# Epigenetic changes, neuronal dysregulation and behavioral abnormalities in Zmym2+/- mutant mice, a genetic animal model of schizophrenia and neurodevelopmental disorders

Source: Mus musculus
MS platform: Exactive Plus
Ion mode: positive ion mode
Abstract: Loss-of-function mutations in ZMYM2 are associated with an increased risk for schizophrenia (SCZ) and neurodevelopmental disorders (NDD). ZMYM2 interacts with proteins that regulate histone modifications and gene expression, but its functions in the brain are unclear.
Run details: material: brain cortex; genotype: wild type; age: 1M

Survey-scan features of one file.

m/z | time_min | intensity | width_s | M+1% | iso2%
802.042 | 8.67 | 5.2e5 | 3 | - | -
784.484 | 8.67 | 2.8e5 | 2 | - | -
891.534 | 8.67 | 3.6e5 | 5 | - | -
862.510 | 8.67 | 2.5e5 | 2 | - | -
244.263 | 8.67 | 2.5e5 | 9 | - | -
302.269 | 8.67 | 1.3e5 | 5 | - | -
722.510 | 8.68 | 3.0e5 | 3 | 72 | -
886.552 | 8.68 | 2.1e5 | 2 | - | -
288.298 | 8.68 | 1.5e5 | 2 | - | -
602.490 | 8.68 | 5.5e5 | 3 | 44 | -
835.530 | 8.68 | 2.0e5 | 1 | - | -
343.295 | 8.68 | 1.8e5 | 5 | - | -
808.485 | 8.68 | 1.6e5 | 1 | - | -
867.532 | 8.68 | 1.5e5 | 3 | - | -
421.335 | 8.68 | 1.2e5 | 2 | - | -
622.588 | 8.69 | 3.8e5 | 2 | 43 | -
317.324 | 8.69 | 3.4e5 | 6 | - | -
524.586 | 8.69 | 1.1e5 | 5 | - | -
548.504 | 8.69 | 1.0e5 | 4 | - | -
830.059 | 8.69 | 3.9e5 | 3 | - | -
794.507 | 8.69 | 2.6e5 | 3 | - | -
654.332 | 8.69 | 2.5e5 | 6 | - | -
913.527 | 8.69 | 2.4e5 | 3 | - | -
816.623 | 8.69 | 2.0e5 | 4 | - | -
364.256 | 8.69 | 1.9e5 | 5 | - | -
533.443 | 8.69 | 1.3e5 | 1 | - | -
572.488 | 8.70 | 3.0e5 | 2 | - | -
777.548 | 8.70 | 2.4e5 | 5 | - | -
353.266 | 8.70 | 1.8e5 | 4 | - | -
228.196 | 8.70 | 1.4e5 | 3 | - | -
865.527 | 8.70 | 3.8e5 | 5 | - | -
853.527 | 8.70 | 2.4e5 | 3 | - | -
836.538 | 8.70 | 2.2e5 | 5 | - | -
704.522 | 8.70 | 2.1e5 | 3 | - | -
413.266 | 8.70 | 1.0e5 | 1 | - | -
568.577 | 8.71 | 2.4e5 | 3 | 59 | -
818.566 | 8.71 | 2.9e5 | 4 | 82 | -
447.346 | 8.71 | 1.4e5 | 3 | - | -
278.232 | 8.71 | 1.4e5 | 2 | - | -
515.413 | 8.71 | 1.4e5 | 2 | - | -
451.361 | 8.71 | 1.3e5 | 2 | - | -
442.389 | 8.71 | 1.2e5 | 3 | - | -
430.888 | 8.71 | 9.6e4 | 2 | - | -
559.517 | 8.71 | 2.5e5 | 4 | - | -
890.637 | 8.71 | 2.5e5 | 3 | 71 | -
922.554 | 8.71 | 1.6e5 | 3 | - | -
238.067 | 8.71 | 1.6e5 | 4 | - | -
421.335 | 8.71 | 1.3e5 | 2 | - | -
329.159 | 8.71 | 1.2e5 | 4 | - | -
568.493 | 8.71 | 1.1e5 | 2 | - | -
343.211 | 8.71 | 1.1e5 | 2 | - | -
246.206 | 8.71 | 7.7e4 | 2 | - | -
771.514 | 8.72 | 5.5e5 | 4 | - | -
759.644 | 8.72 | 2.0e5 | 2 | - | -
844.074 | 8.72 | 1.7e5 | 2 | - | -
470.384 | 8.72 | 1.7e5 | 3 | - | -
795.512 | 8.72 | 1.6e5 | 3 | - | -
806.491 | 8.72 | 2.6e5 | 5 | - | -
579.525 | 8.72 | 2.0e5 | 4 | - | -
828.489 | 8.72 | 2.0e5 | 2 | - | -
910.558 | 8.72 | 1.8e5 | 2 | - | -
435.769 | 8.72 | 1.6e5 | 3 | - | -
404.236 | 8.72 | 1.6e5 | 6 | - | -
919.478 | 8.72 | 1.0e5 | 1 | - | -
371.326 | 8.72 | 9.5e4 | 1 | - | -
870.540 | 8.73 | 3.7e5 | 4 | 49 | -
449.154 | 8.73 | 2.2e5 | 4 | - | -
855.067 | 8.73 | 1.9e5 | 2 | - | -
774.608 | 8.73 | 1.5e5 | 2 | - | -
434.274 | 8.73 | 1.1e5 | 2 | - | -
442.301 | 8.73 | 1.0e5 | 2 | - | -
844.531 | 8.73 | 8.9e4 | 2 | - | -
397.367 | 8.73 | 8.6e4 | 2 | - | -
397.331 | 8.73 | 8.5e4 | 2 | - | -
784.510 | 8.73 | 7.0e5 | 5 | 47 | -
237.075 | 8.73 | 4.1e5 | 5 | - | -
433.331 | 8.73 | 1.6e5 | 4 | - | -
376.342 | 8.73 | 1.3e5 | 2 | - | -
742.572 | 8.73 | 1.0e5 | 1 | - | -
754.570 | 8.73 | 9.7e4 | 2 | - | -
251.047 | 8.73 | 8.7e4 | 2 | - | -
252.045 | 8.73 | 8.6e4 | 3 | - | -
450.358 | 8.74 | 3.2e5 | 6 | - | -
843.567 | 8.74 | 2.9e5 | 3 | - | -
574.517 | 8.74 | 2.6e5 | 2 | - | -
904.584 | 8.74 | 2.0e5 | 3 | - | -
359.315 | 8.74 | 1.9e5 | 6 | - | -
753.594 | 8.74 | 1.9e5 | 3 | - | -
358.368 | 8.74 | 1.5e5 | 5 | - | -
821.587 | 8.74 | 1.5e5 | 2 | - | -
547.398 | 8.74 | 1.1e5 | 3 | - | -
552.535 | 8.74 | 4.8e5 | 3 | 35 | -
768.594 | 8.74 | 1.8e5 | 2 | - | -
332.316 | 8.74 | 1.3e5 | 2 | - | -
862.534 | 8.75 | 6.0e5 | 3 | 53 | -
915.542 | 8.75 | 3.5e5 | 2 | - | -
781.053 | 8.75 | 3.0e5 | 1 | - | -
770.060 | 8.75 | 1.9e5 | 2 | - | -
534.525 | 8.75 | 1.8e5 | 2 | - | -
512.431 | 8.75 | 1.2e5 | 3 | - | -
411.346 | 8.75 | 1.0e5 | 2 | - | -
796.585 | 8.75 | 3.2e5 | 3 | 69 | -
285.242 | 8.75 | 1.1e5 | 2 | - | -
794.056 | 8.75 | 4.8e5 | 2 | - | -
795.071 | 8.75 | 3.8e5 | 1 | - | -
783.067 | 8.76 | 7.2e5 | 2 | - | -
770.563 | 8.76 | 4.2e5 | 3 | - | -
386.761 | 8.77 | 6.8e5 | 5 | - | -
812.596 | 8.77 | 6.2e5 | 2 | - | -
387.263 | 8.78 | 5.8e5 | 3 | - | -
242.540 | 8.78 | 3.7e5 | 2 | - | -
241.587 | 8.78 | 3.0e5 | 4 | - | -
735.679 | 8.79 | 6.7e5 | 5 | - | -
674.511 | 8.80 | 4.4e5 | 3 | - | -
805.032 | 8.82 | 4.6e5 | 2 | - | -
537.535 | 8.83 | 5.9e5 | 6 | - | -
529.462 | 8.84 | 2.1e5 | 2 | - | -
245.379 | 8.84 | 3.0e5 | 3 | - | -
674.511 | 8.85 | 3.2e5 | 2 | - | -
907.599 | 8.85 | 4.8e5 | 3 | - | -
744.079 | 8.85 | 4.3e5 | 3 | - | -
716.561 | 8.85 | 4.2e5 | 3 | - | -
789.657 | 8.86 | 3.5e5 | 2 | - | -
244.263 | 8.86 | 2.6e5 | 3 | - | -
338.342 | 8.87 | 5.6e5 | 4 | - | -
331.284 | 8.87 | 3.8e5 | 2 | - | -
523.471 | 8.87 | 1.5e5 | 3 | - | -
706.572 | 8.88 | 5.1e5 | 3 | - | -
753.551 | 8.88 | 4.4e5 | 2 | - | -
313.274 | 8.88 | 3.8e5 | 6 | - | -
392.287 | 8.88 | 3.3e5 | 4 | - | -
749.599 | 8.88 | 6.8e5 | 2 | - | -
607.508 | 8.89 | 3.0e5 | 2 | - | -
773.526 | 8.89 | 5.4e5 | 2 | - | -
220.174 | 8.91 | 3.9e5 | 3 | - | -
814.547 | 8.92 | 4.0e5 | 3 | - | -
851.555 | 8.93 | 4.0e5 | 4 | - | -
624.627 | 8.94 | 6.9e5 | 5 | - | -
721.545 | 8.94 | 3.4e5 | 3 | - | -
740.518 | 8.97 | 5.6e5 | 6 | - | -
789.547 | 8.97 | 4.3e5 | 2 | - | -
745.592 | 8.97 | 4.2e5 | 6 | - | -
833.587 | 8.98 | 7.1e5 | 3 | - | -
790.536 | 8.98 | 6.0e5 | 3 | 48 | -
799.542 | 8.98 | 6.3e5 | 5 | - | -
753.588 | 8.98 | 6.0e5 | 4 | - | -
807.572 | 8.98 | 4.8e5 | 4 | - | -
759.572 | 8.98 | 4.5e5 | 2 | - | -
530.529 | 8.98 | 3.4e5 | 2 | - | -
797.084 | 8.98 | 3.1e5 | 2 | - | -
624.604 | 8.99 | 3.5e5 | 3 | - | -
569.560 | 8.99 | 4.7e5 | 3 | - | -
793.590 | 8.99 | 3.6e5 | 2 | - | -
604.506 | 9.00 | 5.6e5 | 3 | - | -
757.553 | 9.00 | 4.6e5 | 4 | - | -
754.591 | 9.00 | 4.5e5 | 2 | - | -
780.563 | 9.00 | 4.7e5 | 4 | - | -
859.528 | 9.01 | 3.5e5 | 2 | - | -
755.601 | 9.01 | 3.1e5 | 2 | - | -
766.074 | 9.01 | 2.0e5 | 2 | - | -
822.600 | 9.01 | 4.7e5 | 4 | 54 | -
284.294 | 9.01 | 1.4e5 | 1 | - | -
537.535 | 9.02 | 4.0e5 | 6 | - | -
776.612 | 9.02 | 1.8e5 | 2 | - | -
358.368 | 9.02 | 1.6e5 | 2 | - | -
777.646 | 9.02 | 6.2e5 | 3 | 66 | -
830.504 | 9.02 | 4.7e5 | 4 | - | -
842.568 | 9.02 | 3.3e5 | 4 | - | -
359.315 | 9.02 | 1.9e5 | 2 | - | -
798.598 | 9.03 | 6.3e5 | 4 | 51 | -
584.525 | 9.03 | 3.3e5 | 6 | - | -
732.554 | 9.03 | 2.3e5 | 7 | - | -
450.357 | 9.03 | 1.8e5 | 2 | - | -
343.211 | 9.03 | 1.1e5 | 2 | - | -
858.589 | 9.04 | 5.6e5 | 4 | - | -
812.027 | 9.04 | 5.5e5 | 4 | - | -
754.619 | 9.04 | 3.9e5 | 4 | - | -
892.652 | 9.04 | 3.4e5 | 4 | - | -
421.335 | 9.04 | 1.6e5 | 2 | - | -
304.284 | 9.04 | 1.6e5 | 1 | - | -
654.331 | 9.05 | 2.4e5 | 3 | - | -
773.632 | 9.05 | 6.6e5 | 3 | - | -
828.611 | 9.05 | 2.6e5 | 3 | - | -
872.556 | 9.05 | 2.0e5 | 3 | - | -
236.077 | 9.05 | 1.5e5 | 2 | - | -
839.619 | 9.06 | 2.3e5 | 5 | - | -
770.603 | 9.06 | 4.6e5 | 2 | - | -
806.568 | 9.07 | 4.5e5 | 10 | - | -
758.570 | 9.07 | 2.2e5 | 9 | - | -
652.511 | 9.07 | 2.2e5 | 2 | - | -
751.584 | 9.07 | 1.8e5 | 2 | - | -
772.524 | 9.08 | 6.4e5 | 5 | 65 | -
844.652 | 9.08 | 3.9e5 | 4 | 55 | -
831.509 | 9.08 | 2.9e5 | 4 | - | -
742.538 | 9.08 | 2.6e5 | 2 | - | -
603.531 | 9.08 | 3.2e5 | 3 | - | -
820.584 | 9.08 | 6.2e5 | 4 | - | -
764.550 | 9.08 | 2.8e5 | 5 | - | -
740.556 | 9.08 | 2.3e5 | 1 | - | -
369.351 | 9.08 | 2.3e5 | 3 | - | -
